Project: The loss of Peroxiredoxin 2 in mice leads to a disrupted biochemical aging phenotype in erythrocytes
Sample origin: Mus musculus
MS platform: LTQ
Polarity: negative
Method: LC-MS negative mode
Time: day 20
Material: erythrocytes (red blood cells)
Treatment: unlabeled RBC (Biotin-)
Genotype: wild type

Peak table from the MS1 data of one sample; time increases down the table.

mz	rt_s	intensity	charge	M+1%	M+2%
436.3	298	1.8e3	-	-	-
827.5	298	1.6e3	-	-	-
873.3	298	1.4e3	-	-	-
321.4	298	1.3e3	-	-	-
366.4	298	2.3e3	-	-	-
382.4	298	1.9e3	-	-	-
682.2	298	1.9e3	-	-	-
416.4	298	1.8e3	-	-	-
683.8	298	1.6e3	-	-	-
845.3	298	1.4e3	-	-	-
791.1	298	1.4e3	-	-	-
541.3	298	1.4e3	-	-	-
399.1	299	5.4e3	-	-	-
434.3	299	2.3e3	-	-	-
290.3	299	2.1e3	-	-	-
394.4	299	2.0e3	-	-	-
368.4	299	1.7e3	-	-	-
519.0	299	1.6e3	-	-	-
490.3	299	1.4e3	-	-	-
752.4	299	1.3e3	-	-	-
456.3	299	3.4e3	-	-	-
526.2	299	1.6e3	-	-	-
430.1	299	1.4e3	-	-	-
300.8	300	6.6e3	-	-	-
350.2	300	2.1e3	-	-	-
379.5	300	1.8e3	-	-	-
529.8	300	1.6e3	-	-	-
642.3	300	1.4e3	-	-	-
302.3	300	3.1e3	-	-	-
468.7	300	2.0e3	-	-	-
718.6	300	1.6e3	-	-	-
653.0	300	1.5e3	-	-	-
226.2	301	3.2e3	-	-	-
363.2	301	3.0e3	-	-	-
450.3	301	2.6e3	-	-	-
343.9	301	2.3e3	-	-	-
384.6	301	1.8e3	-	-	-
659.1	301	1.4e3	-	-	-
504.2	301	9.2e3	1	37	-
324.8	301	2.7e3	-	-	-
